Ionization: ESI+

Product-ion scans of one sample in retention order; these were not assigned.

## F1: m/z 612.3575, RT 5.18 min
Strong [above 10% of base peak]: 83.0497 89.0579 101.0566 125.0960 133.0824 165.1257 179.1116 199.1321 215.1285 221.1388 227.1268 233.0733 289.1768 299.1588 335.2173 349.1577 363.0920 435.7278 447.9213 549.3216 595.3176 595.9116 609.2880 609.3277 609.8539 610.3489 610.8550 612.3570.

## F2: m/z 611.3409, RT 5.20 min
Strong [above 10% of base peak]: 89.0596 133.0867 143.1039 171.1452 197.1114 197.1443 199.1328 227.1248 240.1497 245.0719 246.1414 271.0855 277.1235 277.2146 287.1054 293.2070 301.1549 325.2409 329.1944 371.2210 393.2068 409.2197 427.2648 486.7238 547.3517 559.3154 608.3309 609.3339.

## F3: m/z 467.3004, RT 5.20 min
Strong [above 10% of base peak]: 89.0564 97.0975 99.0424 102.0623 148.0848 160.0487 164.9874 169.1257 184.1475 187.1104 230.0175 236.1562 258.1904 283.1560 298.1336 299.0840 355.1322 364.2704 385.1938 425.2147 434.3474 446.2438 449.3235 450.0377 464.2574 465.2737 465.3140 467.2953.

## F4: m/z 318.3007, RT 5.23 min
Strong [above 10% of base peak]: 143.0831 201.1633 271.1984 281.2479 282.2770 315.0359 318.3019. Weak [below 10%]: 97.0898 105.0320 109.1001 115.9544 125.0936 135.0750 139.1059 147.1146 150.0624 166.0419 175.0693 191.1781 197.0454 244.0941 247.0861 271.1230 271.2831 271.8514 283.2585 300.2808 307.1301.

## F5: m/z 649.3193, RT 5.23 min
Strong [above 10% of base peak]: 89.0574 159.0800 193.1260 197.0755 199.1338 239.1652 249.1104 321.1451 323.2657 333.2029 337.1059 363.1763 378.1860 414.2315 429.3122 459.2646 461.2166 475.2302 503.2172 574.3626 645.4075 646.3550 646.4109 646.8256 646.8633 647.3507 647.4121 649.3221.

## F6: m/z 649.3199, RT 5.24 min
Strong [above 10% of base peak]: 125.0958 133.0990 135.0278 171.0997 189.0519 199.1346 215.1286 277.2163 317.2049 333.1765 335.1869 335.2170 381.2860 493.2566 501.3069 564.3526 623.0199 636.8680 646.4147 646.8484 646.9093 647.3495 647.4034 647.4344 649.3151. Weak [below 10%]: 355.4113 356.1965 528.7591.

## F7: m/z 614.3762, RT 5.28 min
Strong [above 10% of base peak]: 95.0876 131.0787 163.0696 177.1174 215.1264 241.1096 241.1405 253.0712 263.2170 277.1091 280.1880 287.1712 299.2634 321.2471 325.2628 393.2263 401.2173 407.1885 439.2246 550.7945 595.3701 597.8561 599.3441 611.3380 611.8571 612.3356 612.8512 614.3700.

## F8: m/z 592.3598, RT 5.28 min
Strong [above 10% of base peak]: 89.0638 95.0845 133.0871 160.9910 161.1041 177.1127 183.0941 199.0948 201.1151 215.1337 239.1454 325.2856 337.2365 353.1807 405.2286 455.9077 473.2477 475.2405 475.2649 537.2886 551.3569 572.4323 589.3350 589.3874 589.8320 590.3516 590.8408 592.3551.

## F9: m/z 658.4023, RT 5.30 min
Strong [above 10% of base peak]: 89.0576 177.1106 199.1379 215.1265 227.1307 227.1609 237.1292 307.2690 308.2758 325.2758 339.2421 340.2552 373.2060 397.2204 415.2220 435.2105 469.2403 479.8868 514.7502 646.8755 654.8749 655.2969 655.3514 655.3956 655.7066 656.3201 656.3867 658.4022.

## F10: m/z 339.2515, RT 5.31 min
Strong [above 10% of base peak]: 99.0883 149.1014 337.2050 339.2521. Weak [below 10%]: 90.9465 123.1086 125.0958 127.1146 128.1043 145.0864 159.1016 179.1096 183.1224 188.0377 197.0986 221.1870 229.0179 254.1051 259.1331 262.1876 265.0506 291.1856 312.0658 315.1500 320.1593 321.2010 322.2390 337.0167.

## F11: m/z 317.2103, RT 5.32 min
Strong [above 10% of base peak]: 317.2116. Weak [below 10%]: 83.0845 97.0988 109.1037 111.1167 117.0748 119.0854 123.0815 123.1156 149.1001 149.1391 159.1220 163.1158 173.1323 185.1350 189.1322 191.0080 216.1434 245.2285 253.2470 261.1493 263.2322 271.2021 281.2456 282.2757 297.2422 300.2610 300.2874.

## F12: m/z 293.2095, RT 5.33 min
Strong [above 10% of base peak]: 189.1604 277.2148 293.2071. Weak [below 10%]: 95.0580 107.0858 119.0485 120.0867 133.0941 158.0965 159.0780 161.0994 167.1463 169.1046 179.1412 183.0999 185.0762 195.1350 199.0329 231.1214 239.0390 245.1402 259.1266 267.0882 275.0759 275.1971 276.1263 277.1806 291.1931.

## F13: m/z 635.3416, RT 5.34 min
Strong [above 10% of base peak]: 133.0837 317.2171 318.2974 319.2346 632.3625 632.8513 633.3615 635.3445. Weak [below 10%]: 89.0581 125.1001 195.1178 207.1807 211.0822 213.1527 219.0976 221.1134 246.1169 249.1090 267.0734 350.3178 375.7523 449.2438 457.2716 465.2404 475.2126 597.3555 627.3794 632.9206.

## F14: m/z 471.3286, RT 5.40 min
Strong [above 10% of base peak]: 471.3292. Weak [below 10%]: 125.0930 145.0965 184.0711 207.0659 215.1251 265.1170 266.2169 282.1436 319.2280 327.7174 337.2172 342.1920 351.1289 353.2416 369.1157 387.1495 389.2959 390.2690 393.0805 407.1755 422.7009 425.2536 453.3354 459.2784 468.2710 469.2233 469.3080.

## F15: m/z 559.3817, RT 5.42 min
Strong [above 10% of base peak]: 557.3626 559.3832. Weak [below 10%]: 89.0606 157.1183 172.9824 199.1350 215.1263 221.1538 227.1219 229.0730 276.1605 277.2449 289.1133 345.1935 349.0531 389.1965 401.2360 408.1895 419.2872 446.2846 496.2915 525.3063 538.3220 538.7855 544.3233 556.2925 556.3527 557.6611.

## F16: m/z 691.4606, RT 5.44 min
Strong [above 10% of base peak]: 215.1292 688.3676 689.3694 689.4188 691.4594. Weak [below 10%]: 90.0635 139.1106 152.0627 177.1138 189.1119 199.1305 213.1021 227.1147 229.1469 243.1604 275.1563 296.2036 303.1772 335.2280 344.3167 375.2115 383.2686 438.1966 445.2737 679.8909 686.8983 688.9294 689.8619.

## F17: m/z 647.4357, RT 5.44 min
Strong [above 10% of base peak]: 335.2190 644.3820 645.3451 645.3937 647.4360. Weak [below 10%]: 127.0751 177.1137 180.0317 196.1239 197.0511 203.0414 215.1256 233.0763 233.1065 259.1561 277.0894 333.2058 339.2491 340.2586 583.0432 595.9211 627.3486 636.3859 643.8777 644.0062 644.8867 644.9351 645.8502.

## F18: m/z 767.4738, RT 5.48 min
Strong [above 10% of base peak]: 763.4365 764.4303 765.4287 767.4692. Weak [below 10%]: 133.0998 143.0870 163.1581 177.1065 215.1262 224.1320 277.2130 307.1861 308.6902 321.2432 345.1992 391.1846 449.2556 465.3037 470.2613 511.3144 610.8752 658.0834 732.4375 742.0183 763.9546 764.9286 765.5296 765.9454.

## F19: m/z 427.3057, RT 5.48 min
Strong [above 10% of base peak]: 97.0651 211.1352 425.2245 425.2902 427.3024. Weak [below 10%]: 89.0548 98.9826 109.1020 119.0835 121.0994 131.0820 172.1307 201.0915 208.1097 230.1292 240.0742 249.0436 253.1886 261.2233 267.2021 281.1858 283.2015 295.1496 309.0237 314.1261 389.3104 403.2030 409.3451.

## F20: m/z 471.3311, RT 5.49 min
Strong [above 10% of base peak]: 469.3111 471.3291. Weak [below 10%]: 107.0857 111.0049 121.1105 154.0642 162.1235 172.1053 173.1113 177.1131 195.0983 207.1104 207.1398 214.0891 216.0630 245.1427 254.2803 276.1547 284.1825 315.2034 371.1911 405.1609 419.6728 431.2361 447.1383 451.3039 463.7666 468.3324.

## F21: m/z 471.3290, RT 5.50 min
Strong [above 10% of base peak]: 469.3124 471.3278. Weak [below 10%]: 85.0608 127.1078 145.0139 164.0848 194.1026 195.1245 199.1487 229.1257 243.1765 248.0086 270.1902 273.1294 275.1419 314.6700 321.2485 322.2172 338.0536 347.2098 351.1299 355.2130 358.1999 437.3364 451.2755 452.3228 453.3439 456.3266.

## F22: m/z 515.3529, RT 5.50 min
Strong [above 10% of base peak]: 513.3413 515.3551. Weak [below 10%]: 111.1086 121.1046 133.0817 177.1148 177.1595 207.1062 215.1278 225.0874 307.1321 309.1945 319.2286 333.2061 370.1696 385.2180 391.2570 400.6795 422.1755 434.3171 492.2970 495.3382 509.0363 512.3431 512.3665 512.8126 513.2754 513.2947.

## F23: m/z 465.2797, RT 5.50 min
Strong [above 10% of base peak]: 465.2815. Weak [below 10%]: 82.0696 96.0903 118.0854 125.0907 137.0962 159.1160 174.0704 197.1351 199.1653 211.1368 219.1356 235.1719 273.0081 279.1890 315.1956 321.2271 325.2609 345.2952 368.2196 438.2882 448.2038 454.0995 458.1444 462.2696 463.1974 463.2583 463.3097.

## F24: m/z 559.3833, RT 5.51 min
Strong [above 10% of base peak]: 557.3666 559.3824. Weak [below 10%]: 81.0666 99.0787 107.0823 133.0871 151.1131 157.0970 163.1142 189.1137 199.0369 211.0663 215.1290 290.1122 293.1768 300.8483 359.1393 369.2376 398.2193 414.2812 414.4848 495.7988 507.6125 539.3410 541.3451 555.3381 556.2961 556.3555.

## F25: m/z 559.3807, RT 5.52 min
Strong [above 10% of base peak]: 557.3623 559.3812. Weak [below 10%]: 133.0833 143.0995 177.1105 181.1210 194.0852 199.1204 202.9825 245.1319 249.2231 277.2172 319.2252 321.2372 342.6906 386.2509 400.8732 429.2497 446.7604 450.7198 454.2919 458.2039 481.2290 521.3424 541.3619 543.3817 555.3666 556.3502.

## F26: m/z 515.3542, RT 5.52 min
Strong [above 10% of base peak]: 512.3343 513.3453 515.3550. Weak [below 10%]: 89.0584 97.1012 124.9580 157.0194 161.1303 163.1464 166.9965 173.0852 175.9679 179.1101 184.0776 197.1905 199.1309 227.1305 251.1241 278.2234 288.1703 290.2064 320.1839 350.1845 355.1883 490.3170 501.3112 512.2953 513.2986.

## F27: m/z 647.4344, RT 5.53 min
Strong [above 10% of base peak]: 645.4221 647.4326. Weak [below 10%]: 89.0623 105.0686 139.0861 177.1275 197.1334 237.1369 240.1678 317.1711 324.2603 327.2231 331.1717 333.2016 361.2469 365.2360 411.2512 440.2802 443.8970 517.3306 588.4717 611.2515 643.8336 644.0122 644.3785 644.8747 645.3056 645.8345.

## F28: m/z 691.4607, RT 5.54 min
Strong [above 10% of base peak]: 133.0896 215.1313 305.2405 688.9055 689.3494 689.3955 689.8483 689.8934 691.4633. Weak [below 10%]: 89.0586 157.0919 299.1959 318.0926 323.2613 331.2347 337.0952 394.2601 469.3196 489.2392 501.2841 512.2844 531.2397 537.2765 622.3135 662.8822 687.4172 687.8716 688.3971.

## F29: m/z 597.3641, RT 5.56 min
Strong [above 10% of base peak]: 89.0596 133.0825 177.1107 457.2258 594.3498 595.3506 597.3614. Weak [below 10%]: 94.0700 123.1342 134.0898 197.1899 201.1174 215.1336 242.1704 249.1891 277.2028 293.2005 307.2632 323.2556 333.2120 355.2162 369.1720 406.1886 445.2345 487.2667 537.2969 576.3199 595.2870.

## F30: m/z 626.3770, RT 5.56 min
Strong [above 10% of base peak]: 623.0298 624.0265 626.3759. Weak [below 10%]: 227.9250 228.9157 245.9350 246.9225 247.9296 267.9384 269.9332 288.9447 331.9552 456.9964 476.9888 477.9843 478.9910 540.0057 541.0043 559.0193 622.0209 623.3389 624.3367.

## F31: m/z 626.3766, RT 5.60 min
Strong [above 10% of base peak]: 623.0311 624.0349 626.3759. Weak [below 10%]: 215.1229 225.9326 227.9262 247.9318 274.9307 331.9540 393.9657 456.9902 477.9893 540.0108 541.0137 622.0214 623.3473 624.3457.

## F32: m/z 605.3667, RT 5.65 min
Strong [above 10% of base peak]: 89.0519 133.0851 137.0856 151.1094 171.1039 228.2104 245.1311 261.2245 263.2412 307.2590 378.1900 432.2411 454.7596 484.3003 489.3120 533.8091 542.3793 585.3410 588.3462 602.3156 602.3734 602.3987 602.8519 603.3235 603.4079 603.8483 605.3700. Weak [below 10%]: 234.1149.

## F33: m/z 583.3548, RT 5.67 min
Strong [above 10% of base peak]: 125.0936 133.0805 149.0964 179.1819 215.1293 227.2063 245.1397 307.2641 349.1795 351.2869 368.2567 397.2206 418.1836 490.2892 563.2804 570.6595 579.9713 580.3435 581.3177 581.3535 581.6385 581.8419 583.3596. Weak [below 10%]: 122.1076 251.2453 331.1823 427.2278 432.7914.

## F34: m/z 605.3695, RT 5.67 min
Strong [above 10% of base peak]: 85.0954 89.0606 95.0862 133.0837 145.0867 177.1133 227.1333 255.2042 307.2665 321.2509 581.3057 585.3693 589.4154 602.3624 602.8680 603.3979 603.8461 605.3718. Weak [below 10%]: 233.0637 283.1684 308.2321 322.2513 416.2385 426.3430 481.2602 571.9819 582.3973 585.8757.

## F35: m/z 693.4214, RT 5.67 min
Strong [above 10% of base peak]: 89.0616 134.0802 177.1109 177.1283 184.0692 189.0405 197.1183 215.1257 245.1368 277.2118 307.2644 353.2283 359.0423 390.6964 526.8049 602.3152 673.3782 673.4227 673.9202 685.3849 689.4318 690.4033 690.5385 690.9061 691.3425 691.4161 691.9116 693.4200.

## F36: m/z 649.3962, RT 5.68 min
Strong [above 10% of base peak]: 89.0584 133.0874 177.1158 215.1247 227.2040 307.2599 629.3996 629.9059 646.3834 646.4454 646.8830 647.3873 647.4288 647.8715 649.3956. Weak [below 10%]: 133.0597 199.1339 217.1037 239.1696 309.2059 313.2356 341.2310 363.2854 367.2169 479.2630 554.3597 610.3577 646.6762.

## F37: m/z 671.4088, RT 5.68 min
Strong [above 10% of base peak]: 485.3282 668.3950 668.9163 669.3919 669.8870 671.4091. Weak [below 10%]: 133.0838 133.0999 159.1131 167.0723 177.1082 189.1116 221.1455 227.2005 263.2395 305.1399 307.2065 307.2607 309.1667 327.2110 375.2773 491.2005 523.2949 538.2825 627.0324 651.4200 651.8989 659.3959.

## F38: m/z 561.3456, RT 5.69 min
Strong [above 10% of base peak]: 307.2643 558.3342 559.3299 559.3804 561.3402. Weak [below 10%]: 89.0607 133.0838 137.1324 143.1053 165.1253 177.1202 179.1424 215.1270 227.1723 227.1978 233.0733 263.2371 267.1490 349.1965 407.2466 513.1920 518.1929 520.1834 523.3605 536.1923 558.3815 558.7332 558.8384.

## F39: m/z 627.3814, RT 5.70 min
Strong [above 10% of base peak]: 307.2620 623.8844 624.0333 624.3719 624.8640 625.3669 625.8690 627.3875. Weak [below 10%]: 97.0998 99.0795 119.0871 129.0900 133.0845 179.1384 217.1047 227.1364 244.9333 250.1966 281.2480 289.9447 349.1838 399.2501 430.2402 457.9942 504.9655 607.3881 625.0065 625.0513.

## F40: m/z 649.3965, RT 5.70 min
Strong [above 10% of base peak]: 177.1108 233.0699 307.2715 646.3965 646.9088 647.3847 647.4421 647.8803 649.3933. Weak [below 10%]: 87.0425 89.0601 97.0633 133.0804 179.1828 184.0721 199.1321 211.0846 215.1303 227.2023 241.0944 322.2436 337.2421 352.1577 542.6302 607.3343 639.3429 639.9345 646.3477.

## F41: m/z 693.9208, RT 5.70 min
Strong [above 10% of base peak]: 79.0518 89.0686 109.1035 113.0555 133.0866 171.0982 201.1079 227.1983 277.2137 289.1410 307.2642 309.2697 371.1509 409.1764 493.2568 537.3031 586.3297 613.3386 646.3527 651.4118 674.4141 678.9103 690.3823 690.9030 691.3994 691.4457 691.9107 693.9233.

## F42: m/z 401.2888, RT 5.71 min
Strong [above 10% of base peak]: 115.9609 399.3098 401.2877. Weak [below 10%]: 161.9523 164.9660 205.0768 213.1473 243.1651 251.0855 264.1190 275.0924 277.0401 281.1367 282.2873 283.9677 306.2639 315.2144 331.1710 333.2596 341.1417 342.2794 343.1641 375.2839 377.0062 378.0044 384.3234 399.2377 399.3564.

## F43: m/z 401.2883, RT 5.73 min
Strong [above 10% of base peak]: 282.2789 401.2891. Weak [below 10%]: 89.0571 115.9614 131.9233 174.1356 177.0130 195.9884 205.0173 222.1749 264.2664 272.1461 277.9405 293.2138 303.0564 307.1672 325.2115 337.2208 337.2726 345.2041 357.1843 357.9998 364.1284 367.0005 377.0006 383.3240 399.2457 399.3036.

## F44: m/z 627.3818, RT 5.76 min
Strong [above 10% of base peak]: 307.2633 308.2652 624.0330 624.8755 625.3756 625.8632 627.3828. Weak [below 10%]: 87.0465 89.0564 109.0980 133.0889 147.1152 177.1100 185.1150 199.1409 233.0703 323.2386 337.2454 413.9767 437.2738 481.2563 542.0077 607.3616 607.4376 607.8899 609.3756 623.0248 624.3527.

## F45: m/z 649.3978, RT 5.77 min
Strong [above 10% of base peak]: 307.2635 629.3994 646.3882 646.8970 647.3795 647.8876 649.3923. Weak [below 10%]: 99.0455 133.0653 133.0821 145.0858 171.1073 189.0377 245.2317 263.2342 291.1632 308.2671 318.1842 338.2693 373.2118 437.2392 440.7336 583.3212 612.3077 629.8928 630.4047 645.3875 645.8518.

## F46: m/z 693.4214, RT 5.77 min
Strong [above 10% of base peak]: 307.2680 673.9312 690.4089 690.9092 691.3623 691.4036 691.4614 691.9124 693.4216. Weak [below 10%]: 89.0589 121.1062 131.0825 133.1047 134.1024 177.1129 215.1268 215.1780 234.1946 247.1354 267.9276 308.2570 309.1861 309.2726 387.2241 399.2431 673.4329 689.4425 690.4491.

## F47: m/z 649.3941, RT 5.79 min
Strong [above 10% of base peak]: 307.2641 629.8963 646.3945 646.8860 647.3721 647.4191 647.8823 649.3961. Weak [below 10%]: 89.0583 121.0991 151.1118 177.1130 189.0453 215.1291 216.1284 225.1531 245.2242 308.2707 323.2607 335.2134 409.2288 423.2420 581.3356 585.0443 629.4016 630.3913 645.3834 645.8981.

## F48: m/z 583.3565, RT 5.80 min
Strong [above 10% of base peak]: 307.2654 580.3510 580.8491 581.3384 583.3569. Weak [below 10%]: 87.0424 89.0623 127.1046 133.0868 161.0522 215.1252 245.2263 263.2407 277.2044 277.2277 279.2352 321.2788 449.2426 481.2446 525.2863 526.9596 560.6282 563.3556 564.3539 571.3425 571.8664 581.3948 581.8477.

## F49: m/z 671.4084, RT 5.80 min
Strong [above 10% of base peak]: 307.2605 668.3995 668.9018 669.4214 669.9006 671.4105. Weak [below 10%]: 81.0681 133.0843 133.1057 207.1022 219.1089 221.1402 261.1265 308.2654 321.2422 323.1918 325.2742 371.2068 411.2372 453.2734 483.3129 513.2142 537.2897 651.4220 651.9287 652.4264 655.4008 667.8776.

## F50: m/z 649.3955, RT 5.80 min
Strong [above 10% of base peak]: 307.2661 646.3798 646.4232 647.3402 647.3914 647.8809 649.3947. Weak [below 10%]: 119.0831 133.0846 135.1176 203.1645 215.1249 245.2232 249.0412 281.2560 331.1785 361.2148 375.1938 461.2875 498.2813 519.3206 581.3127 599.3314 629.4031 629.8501 629.9032 637.3890 646.8852.

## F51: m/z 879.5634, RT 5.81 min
Strong [above 10% of base peak]: 879.5647. Weak [below 10%]: 89.0578 133.0857 184.0639 227.0567 243.1691 277.1013 307.2581 401.2496 416.2603 459.2865 503.2961 523.3268 581.3597 621.3354 640.7813 781.5278 782.5206 858.4048 871.5061 875.5363 876.0191 876.4950 876.5432 876.9987 877.5135 877.5497 877.9568.
